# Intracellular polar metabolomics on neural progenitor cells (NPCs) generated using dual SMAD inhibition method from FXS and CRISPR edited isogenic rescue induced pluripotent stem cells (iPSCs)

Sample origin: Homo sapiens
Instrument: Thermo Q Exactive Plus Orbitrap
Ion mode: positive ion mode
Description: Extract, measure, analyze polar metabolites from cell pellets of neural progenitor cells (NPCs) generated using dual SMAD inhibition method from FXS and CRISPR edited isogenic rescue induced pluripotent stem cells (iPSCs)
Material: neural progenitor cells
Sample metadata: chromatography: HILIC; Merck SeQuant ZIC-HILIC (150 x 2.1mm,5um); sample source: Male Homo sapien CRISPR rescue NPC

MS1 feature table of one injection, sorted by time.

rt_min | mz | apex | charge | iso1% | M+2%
4.34 | 121.076 | 6.4e4 | - | - | -
4.34 | 167.154 | 5.5e4 | - | - | -
4.36 | 251.069 | 4.1e5 | - | - | -
4.36 | 220.100 | 1.8e5 | - | - | -
4.36 | 372.318 | 1.7e5 | - | - | -
4.36 | 220.143 | 1.1e5 | - | - | -
4.36 | 238.107 | 1.1e5 | - | - | -
4.36 | 124.039 | 9.9e4 | - | - | -
4.36 | 160.043 | 9.7e4 | - | - | -
4.36 | 119.086 | 9.0e4 | - | - | -
4.36 | 251.054 | 8.7e4 | - | - | -
4.36 | 178.086 | 5.0e4 | - | - | -
4.39 | 220.129 | 7.0e5 | - | - | -
4.39 | 220.127 | 6.2e5 | - | - | -
4.39 | 176.038 | 2.9e5 | - | - | -
4.39 | 244.104 | 1.8e5 | - | - | -
4.39 | 220.014 | 1.2e5 | - | - | -
4.39 | 320.077 | 1.2e5 | - | - | -
4.39 | 227.102 | 7.8e4 | - | - | -
4.39 | 213.094 | 5.8e4 | - | - | -
4.39 | 280.090 | 5.5e4 | - | - | -
4.41 | 200.092 | 2.3e5 | - | - | -
4.41 | 101.071 | 2.3e5 | - | - | -
4.41 | 279.093 | 1.7e5 | - | - | -
4.41 | 231.084 | 1.3e5 | - | - | -
4.41 | 515.218 | 8.5e4 | - | - | -
4.41 | 89.071 | 7.5e4 | - | - | -
4.41 | 184.092 | 6.2e4 | - | - | -
4.43 | 324.091 | 2.7e5 | - | - | -
4.43 | 116.034 | 2.0e5 | - | - | -
4.43 | 177.112 | 8.4e4 | - | - | -
4.43 | 176.082 | 5.5e4 | - | - | -
4.46 | 258.073 | 7.6e5 | - | - | -
4.46 | 166.097 | 6.8e5 | - | - | -
4.46 | 247.166 | 5.9e5 | - | - | -
4.46 | 97.076 | 5.1e5 | - | - | -
4.46 | 461.211 | 2.9e5 | - | - | -
4.46 | 155.081 | 2.6e5 | - | - | -
4.46 | 164.092 | 1.7e5 | - | - | -
4.46 | 98.023 | 1.6e5 | - | - | -
4.46 | 199.108 | 1.5e5 | - | - | -
4.46 | 163.098 | 1.4e5 | - | - | -
4.46 | 118.082 | 1.4e5 | - | - | -
4.46 | 188.092 | 1.3e5 | - | - | -
4.46 | 505.174 | 9.9e4 | - | - | -
4.46 | 275.089 | 8.2e4 | - | - | -
4.46 | 119.118 | 8.2e4 | - | - | -
4.46 | 400.244 | 7.1e4 | - | - | -
4.48 | 221.115 | 5.4e5 | - | - | -
4.48 | 134.118 | 3.9e5 | - | - | -
4.48 | 143.154 | 3.2e5 | - | - | -
4.48 | 174.112 | 2.5e5 | - | - | -
4.48 | 160.097 | 2.2e5 | - | - | -
4.48 | 267.077 | 2.2e5 | - | - | -
4.48 | 156.102 | 1.4e5 | - | - | -
4.48 | 182.056 | 1.3e5 | - | - | -
4.48 | 483.192 | 1.3e5 | - | - | -
4.48 | 369.149 | 1.2e5 | - | - | -
4.48 | 148.087 | 1.1e5 | - | - | -
4.48 | 197.092 | 1.1e5 | - | - | -
4.48 | 461.197 | 9.4e4 | - | - | -
4.48 | 176.118 | 7.6e4 | - | - | -
4.48 | 164.082 | 7.4e4 | - | - | -
4.48 | 187.144 | 7.0e4 | - | - | -
4.48 | 433.283 | 6.3e4 | - | - | -
4.51 | 264.081 | 2.2e5 | - | - | -
4.51 | 220.148 | 1.6e5 | - | - | -
4.51 | 165.066 | 9.8e4 | - | - | -
4.51 | 278.247 | 9.7e4 | - | - | -
4.51 | 217.118 | 9.3e4 | - | - | -
4.51 | 164.118 | 9.2e4 | - | - | -
4.51 | 160.062 | 8.8e4 | - | - | -
4.51 | 283.114 | 6.1e4 | - | - | -
4.53 | 220.103 | 3.2e5 | - | - | -
4.53 | 111.056 | 2.8e5 | - | - | -
4.53 | 230.140 | 2.7e5 | - | - | -
4.53 | 227.085 | 2.5e5 | - | - | -
4.53 | 178.053 | 2.3e5 | - | - | -
4.53 | 140.082 | 2.0e5 | - | - | -
4.53 | 220.083 | 1.4e5 | - | - | -
4.53 | 131.162 | 1.3e5 | - | - | -
4.53 | 235.080 | 1.3e5 | - | - | -
4.53 | 259.077 | 1.1e5 | - | - | -
4.53 | 328.139 | 1.1e5 | - | - | -
4.53 | 220.011 | 1.0e5 | - | - | -
4.53 | 428.275 | 8.4e4 | - | - | -
4.53 | 454.212 | 8.4e4 | - | - | -
4.53 | 326.181 | 7.9e4 | - | - | -
4.53 | 453.187 | 7.9e4 | - | - | -
4.53 | 219.123 | 7.7e4 | - | - | -
4.55 | 142.086 | 1.4e5 | - | - | -
4.55 | 105.045 | 1.4e5 | - | - | -
4.55 | 298.095 | 1.2e5 | - | - | -
4.58 | 138.066 | 1.8e5 | - | - | -
4.60 | 291.049 | 4.2e5 | - | - | -
4.60 | 144.065 | 3.2e5 | - | - | -
4.60 | 146.117 | 2.3e5 | - | - | -
4.60 | 152.082 | 1.2e5 | - | - | -
4.60 | 128.082 | 8.8e4 | - | - | -
4.60 | 111.044 | 8.0e4 | - | - | -
4.60 | 389.257 | 7.2e4 | - | - | -
4.62 | 98.072 | 5.3e5 | - | - | -
4.62 | 204.123 | 1.9e5 | - | - | -
4.62 | 159.028 | 1.8e5 | - | - | -
4.62 | 175.144 | 1.8e5 | - | - | -
4.62 | 253.093 | 1.5e5 | - | - | -
4.62 | 138.043 | 1.1e5 | - | - | -
4.62 | 248.170 | 1.0e5 | - | - | -
4.62 | 115.063 | 8.9e4 | - | - | -
4.62 | 527.160 | 8.6e4 | - | - | -
4.62 | 248.113 | 8.1e4 | - | - | -
4.62 | 405.199 | 7.7e4 | - | - | -
4.62 | 180.129 | 7.0e4 | - | - | -
4.65 | 73.077 | 6.3e5 | - | - | -
4.65 | 185.092 | 2.3e5 | - | - | -
4.65 | 258.169 | 2.0e5 | - | - | -
4.65 | 132.066 | 2.0e5 | - | - | -
4.65 | 116.107 | 1.7e5 | - | - | -
4.65 | 188.201 | 1.4e5 | - | - | -
4.65 | 87.056 | 1.1e5 | - | - | -
4.65 | 178.072 | 1.0e5 | - | - | -
4.65 | 136.048 | 9.8e4 | - | - | -
4.65 | 137.107 | 7.0e4 | - | - | -
4.67 | 215.102 | 1.4e5 | - | - | -
4.67 | 85.029 | 1.2e5 | - | - | -
4.67 | 283.122 | 9.4e4 | - | - | -
4.67 | 239.248 | 8.6e4 | - | - | -
4.67 | 208.108 | 8.4e4 | - | - | -
4.67 | 144.138 | 7.0e4 | - | - | -
4.70 | 214.064 | 1.6e5 | - | - | -
4.70 | 179.064 | 1.5e5 | - | - | -
4.70 | 152.022 | 9.5e4 | - | - | -
4.70 | 182.081 | 9.1e4 | - | - | -
4.70 | 357.188 | 8.3e4 | - | - | -
4.70 | 179.093 | 6.8e4 | - | - | -
4.72 | 215.139 | 4.2e5 | - | - | -
4.72 | 179.118 | 1.6e5 | - | - | -
4.72 | 326.145 | 1.6e5 | - | - | -
4.72 | 127.058 | 1.3e5 | - | - | -
4.72 | 190.050 | 1.1e5 | - | - | -
4.72 | 223.107 | 1.0e5 | - | - | -
4.72 | 341.192 | 1.0e5 | - | - | -
4.72 | 175.002 | 9.0e4 | - | - | -
4.72 | 175.086 | 8.7e4 | - | - | -
4.72 | 213.160 | 8.4e4 | - | - | -
4.72 | 194.139 | 8.1e4 | - | - | -
4.72 | 116.144 | 7.6e4 | - | - | -
4.72 | 210.133 | 7.4e4 | - | - | -
4.72 | 161.128 | 6.6e4 | - | - | -
4.74 | 180.138 | 5.2e5 | 1 | 18 | -
4.74 | 100.112 | 5.2e5 | - | - | -
4.74 | 113.071 | 3.6e5 | - | - | -
4.74 | 100.076 | 1.8e5 | - | - | -
4.74 | 159.076 | 1.2e5 | - | - | -
4.74 | 158.117 | 1.1e5 | - | - | -
4.74 | 120.090 | 1.1e5 | - | - | -
4.74 | 345.086 | 9.5e4 | - | - | -
4.74 | 217.118 | 9.3e4 | - | - | -
4.74 | 195.088 | 8.5e4 | - | - | -
4.77 | 187.108 | 2.4e5 | - | - | -
4.77 | 732.552 | 1.2e5 | - | - | -
4.77 | 165.076 | 9.9e4 | - | - | -
4.77 | 136.076 | 9.2e4 | - | - | -
4.79 | 91.055 | 4.3e5 | - | - | -
4.79 | 156.065 | 2.6e5 | - | - | -
4.79 | 166.078 | 2.0e5 | - | - | -
4.79 | 298.114 | 1.9e5 | - | - | -
4.79 | 244.063 | 1.5e5 | - | - | -
4.79 | 196.097 | 1.2e5 | - | - | -
4.79 | 245.149 | 8.9e4 | - | - | -
4.81 | 86.060 | 6.9e5 | - | - | -
4.81 | 387.271 | 5.4e5 | 1 | 17 | -
4.81 | 144.081 | 5.0e5 | - | - | -
4.81 | 201.123 | 3.8e5 | - | - | -
4.81 | 131.049 | 3.3e5 | - | - | -
4.81 | 107.049 | 2.4e5 | - | - | -
4.81 | 192.102 | 1.5e5 | - | - | -
4.81 | 127.050 | 1.2e5 | - | - | -
4.81 | 236.073 | 1.0e5 | - | - | -
4.81 | 121.065 | 8.7e4 | - | - | -
4.81 | 148.116 | 7.9e4 | - | - | -
4.81 | 758.568 | 7.2e4 | - | - | -
4.81 | 276.126 | 7.1e4 | - | - | -
4.81 | 207.124 | 6.8e4 | - | - | -
4.84 | 149.060 | 4.4e5 | - | - | -
4.84 | 190.086 | 3.2e5 | - | - | -
4.84 | 255.155 | 1.3e5 | - | - | -
4.84 | 207.113 | 1.2e5 | - | - | -
4.84 | 257.149 | 8.5e4 | - | - | -
4.84 | 213.094 | 7.2e4 | - | - | -
4.84 | 257.113 | 6.6e4 | - | - | -
4.84 | 274.107 | 6.3e4 | - | - | -
4.86 | 158.129 | 2.8e5 | - | - | -
4.86 | 121.078 | 1.2e5 | - | - | -
4.86 | 546.487 | 9.3e4 | - | - | -
4.86 | 316.136 | 7.1e4 | - | - | -
4.86 | 276.137 | 6.6e4 | - | - | -
4.89 | 210.050 | 3.4e5 | - | - | -
4.89 | 263.106 | 1.2e5 | - | - | -
4.89 | 255.145 | 1.2e5 | - | - | -
4.89 | 122.096 | 9.4e4 | - | - | -
4.89 | 316.189 | 8.3e4 | - | - | -
4.89 | 734.569 | 6.1e4 | - | - | -
4.91 | 294.154 | 4.4e5 | - | - | -
4.91 | 242.158 | 1.1e5 | - | - | -
4.91 | 119.118 | 1.1e5 | - | - | -
4.91 | 255.243 | 7.9e4 | - | - | -
4.91 | 269.124 | 7.4e4 | - | - | -
4.91 | 333.168 | 6.9e4 | - | - | -
4.93 | 89.079 | 4.4e5 | - | - | -
4.93 | 198.124 | 1.3e5 | - | - | -
4.96 | 229.154 | 3.9e5 | 1 | 15 | -
4.96 | 141.066 | 2.1e5 | - | - | -
4.96 | 133.097 | 2.0e5 | - | - | -
4.96 | 238.071 | 1.7e5 | - | - | -
4.96 | 230.117 | 1.4e5 | - | - | -
4.96 | 182.092 | 8.6e4 | - | - | -
4.96 | 181.108 | 6.6e4 | - | - | -
4.98 | 114.055 | 3.5e5 | - | - | -
4.98 | 70.066 | 3.1e5 | - | - | -
4.98 | 276.144 | 2.8e5 | - | - | -
4.98 | 225.123 | 7.4e4 | - | - | -
4.98 | 240.143 | 6.7e4 | - | - | -
5.01 | 172.152 | 2.5e5 | - | - | -
5.01 | 212.103 | 8.5e4 | - | - | -
5.01 | 329.182 | 8.2e4 | - | - | -
5.01 | 161.128 | 7.9e4 | - | - | -
5.01 | 330.059 | 7.7e4 | - | - | -
5.01 | 114.078 | 7.6e4 | - | - | -
5.01 | 147.055 | 7.3e4 | - | - | -
5.01 | 270.109 | 6.6e4 | - | - | -
5.03 | 131.086 | 2.5e5 | - | - | -
5.03 | 253.121 | 1.8e5 | - | - | -
5.03 | 118.090 | 1.1e5 | - | - | -
5.03 | 164.082 | 7.9e4 | - | - | -
5.03 | 183.088 | 5.8e4 | - | - | -
5.05 | 84.081 | 2.6e5 | - | - | -
5.05 | 182.084 | 1.2e5 | - | - | -
5.05 | 223.118 | 8.1e4 | - | - | -
5.05 | 71.061 | 7.6e4 | - | - | -
5.05 | 108.081 | 7.3e4 | - | - | -
5.05 | 196.108 | 6.0e4 | - | - | -
5.08 | 169.097 | 4.8e5 | - | - | -
5.08 | 113.048 | 2.5e5 | - | - | -
5.08 | 106.106 | 2.2e5 | - | - | -
5.08 | 145.097 | 2.1e5 | - | - | -
5.08 | 122.071 | 1.9e5 | - | - | -
5.08 | 220.040 | 7.6e4 | - | - | -
5.08 | 242.284 | 7.4e4 | - | - | -
5.08 | 341.156 | 6.4e4 | - | - | -
5.08 | 177.139 | 5.7e4 | - | - | -
5.10 | 117.102 | 2.6e5 | - | - | -
5.10 | 332.192 | 2.6e5 | - | - | -
5.10 | 154.097 | 1.6e5 | - | - | -
5.10 | 128.954 | 1.3e5 | - | - | -
5.10 | 236.035 | 1.3e5 | - | - | -
5.10 | 230.102 | 6.1e4 | - | - | -
5.13 | 164.037 | 4.0e5 | - | - | -
5.13 | 123.040 | 3.4e5 | - | - | -
5.13 | 151.086 | 1.7e5 | - | - | -
5.13 | 120.066 | 8.7e4 | - | - | -
5.13 | 128.090 | 7.4e4 | - | - | -
5.13 | 213.160 | 7.0e4 | - | - | -
5.15 | 139.018 | 2.8e5 | - | - | -
5.15 | 146.027 | 2.7e5 | - | - | -
5.15 | 96.081 | 2.6e5 | - | - | -
5.15 | 117.139 | 2.0e5 | - | - | -
5.15 | 112.054 | 1.5e5 | - | - | -
5.15 | 365.206 | 7.7e4 | - | - | -
5.15 | 206.040 | 7.7e4 | - | - | -
5.15 | 127.050 | 6.2e4 | - | - | -
5.15 | 179.092 | 5.7e4 | - | - | -
5.17 | 157.133 | 3.1e5 | - | - | -
5.17 | 143.118 | 1.3e5 | - | - | -
5.17 | 102.055 | 1.3e5 | - | - | -
5.17 | 253.085 | 1.3e5 | - | - | -
5.17 | 251.083 | 1.2e5 | - | - | -
5.17 | 164.067 | 1.2e5 | - | - | -
5.17 | 116.144 | 7.7e4 | - | - | -
5.17 | 177.095 | 5.8e4 | - | - | -
5.17 | 75.056 | 4.9e4 | - | - | -
5.20 | 120.102 | 1.9e5 | - | - | -
5.20 | 203.103 | 1.6e5 | - | - | -
5.20 | 100.022 | 1.3e5 | - | - | -
5.20 | 189.113 | 9.8e4 | - | - | -
5.20 | 286.089 | 7.2e4 | - | - | -
5.20 | 95.024 | 6.2e4 | - | - | -
5.22 | 114.103 | 2.2e5 | - | - | -
5.22 | 149.092 | 1.6e5 | - | - | -
5.22 | 190.097 | 1.1e5 | - | - | -
5.22 | 108.045 | 7.6e4 | - | - | -
5.22 | 98.984 | 7.5e4 | - | - | -
5.22 | 225.098 | 6.3e4 | - | - | -
5.24 | 85.076 | 2.7e5 | - | - | -
5.24 | 284.196 | 1.3e5 | - | - | -
5.24 | 140.071 | 1.2e5 | - | - | -
5.24 | 186.076 | 1.1e5 | - | - | -
5.24 | 191.187 | 8.0e4 | - | - | -
5.24 | 122.077 | 6.1e4 | - | - | -
5.27 | 89.108 | 3.6e5 | - | - | -
5.27 | 149.071 | 2.9e5 | - | - | -
5.27 | 262.164 | 2.7e5 | - | - | -
5.27 | 158.096 | 1.9e5 | - | - | -
5.27 | 176.066 | 1.9e5 | - | - | -
5.27 | 193.064 | 1.6e5 | - | - | -
5.27 | 428.275 | 1.5e5 | - | - | -
5.27 | 154.053 | 1.3e5 | - | - | -
5.27 | 146.165 | 1.1e5 | - | - | -
5.27 | 193.155 | 1.1e5 | - | - | -
5.27 | 476.306 | 1.1e5 | - | - | -
5.27 | 161.128 | 8.5e4 | - | - | -
5.27 | 212.084 | 8.1e4 | - | - | -
5.27 | 355.368 | 6.9e4 | - | - | -
5.27 | 200.139 | 5.1e4 | - | - | -
5.29 | 195.113 | 2.9e5 | - | - | -
5.29 | 137.071 | 2.4e5 | - | - | -
5.29 | 129.139 | 2.3e5 | - | - | -
5.29 | 98.097 | 1.7e5 | - | - | -
5.29 | 170.129 | 1.6e5 | - | - | -
5.29 | 139.106 | 1.4e5 | - | - | -
5.29 | 210.079 | 1.3e5 | - | - | -
5.29 | 118.083 | 1.3e5 | - | - | -
5.29 | 316.189 | 7.9e4 | - | - | -
5.29 | 119.086 | 7.6e4 | - | - | -
5.29 | 164.070 | 5.3e4 | - | - | -
5.32 | 174.076 | 2.3e5 | - | - | -
5.32 | 231.134 | 1.9e5 | - | - | -
5.32 | 156.113 | 1.5e5 | - | - | -
5.32 | 339.373 | 1.5e5 | - | - | -
5.32 | 222.116 | 1.4e5 | - | - | -
5.32 | 182.165 | 1.3e5 | - | - | -
5.32 | 121.076 | 1.2e5 | - | - | -
5.32 | 223.165 | 1.2e5 | - | - | -
5.34 | 130.123 | 3.7e5 | - | - | -
5.34 | 142.097 | 1.9e5 | - | - | -
5.34 | 101.108 | 1.6e5 | - | - | -
5.34 | 210.112 | 1.3e5 | - | - | -
5.34 | 179.081 | 1.3e5 | - | - | -
5.34 | 170.096 | 1.3e5 | - | - | -
5.34 | 229.118 | 1.2e5 | - | - | -
5.34 | 167.118 | 1.2e5 | - | - | -
5.34 | 196.133 | 1.0e5 | - | - | -
5.34 | 333.169 | 1.0e5 | - | - | -
5.34 | 221.092 | 7.7e4 | - | - | -
5.36 | 250.093 | 4.9e5 | - | - | -
5.36 | 203.175 | 4.4e5 | - | - | -
5.36 | 102.092 | 4.2e5 | - | - | -
5.36 | 186.124 | 4.2e5 | - | - | -
5.36 | 162.112 | 3.8e5 | - | - | -
5.36 | 158.081 | 3.5e5 | - | - | -
5.36 | 150.077 | 3.3e5 | - | - | -
5.36 | 283.070 | 3.1e5 | - | - | -
5.36 | 139.086 | 3.0e5 | - | - | -
5.36 | 157.097 | 2.9e5 | - | - | -
5.36 | 232.040 | 2.8e5 | - | - | -
5.36 | 190.107 | 2.8e5 | - | - | -
5.36 | 109.076 | 2.6e5 | - | - | -
5.36 | 181.097 | 2.6e5 | - | - | -
5.36 | 153.102 | 2.5e5 | - | - | -
5.36 | 208.144 | 2.4e5 | - | - | -
5.36 | 197.128 | 2.4e5 | - | - | -
5.36 | 472.176 | 2.4e5 | - | - | -
5.36 | 128.118 | 2.1e5 | - | - | -
5.36 | 165.102 | 2.0e5 | - | - | -
5.36 | 167.154 | 1.6e5 | - | - | -
5.36 | 142.050 | 1.6e5 | - | - | -
5.36 | 98.060 | 1.5e5 | - | - | -
5.36 | 222.112 | 1.4e5 | - | - | -
5.36 | 227.103 | 1.1e5 | - | - | -
5.36 | 520.332 | 9.0e4 | - | - | -
5.36 | 245.149 | 7.7e4 | - | - | -
5.39 | 168.076 | 5.4e5 | - | - | -
5.39 | 213.123 | 4.9e5 | - | - | -
5.39 | 227.113 | 3.7e5 | - | - | -
5.39 | 152.118 | 3.2e5 | - | - | -
5.39 | 143.081 | 3.0e5 | - | - | -
5.39 | 110.060 | 2.9e5 | - | - | -
5.39 | 91.055 | 2.6e5 | - | - | -
5.39 | 252.048 | 2.3e5 | - | - | -
5.39 | 125.107 | 2.0e5 | - | - | -
5.39 | 123.092 | 1.9e5 | - | - | -
5.39 | 191.081 | 1.8e5 | - | - | -
5.39 | 137.082 | 1.8e5 | - | - | -
5.39 | 184.181 | 1.5e5 | - | - | -
5.39 | 185.128 | 1.4e5 | - | - | -
5.39 | 140.068 | 1.3e5 | - | - | -
5.39 | 177.102 | 1.3e5 | - | - | -
5.39 | 155.154 | 1.3e5 | - | - | -
5.39 | 176.118 | 1.3e5 | - | - | -
5.39 | 154.086 | 1.2e5 | - | - | -
5.39 | 168.149 | 1.1e5 | - | - | -
5.39 | 135.092 | 1.0e5 | - | - | -
5.39 | 383.217 | 9.8e4 | - | - | -
5.39 | 133.076 | 9.7e4 | - | - | -
5.41 | 130.050 | 7.4e5 | - | - | -
5.41 | 466.196 | 2.8e5 | - | - | -
5.41 | 396.227 | 2.3e5 | - | - | -
5.41 | 97.992 | 1.9e5 | - | - | -
5.41 | 210.196 | 1.8e5 | - | - | -
5.41 | 601.334 | 1.1e5 | - | - | -
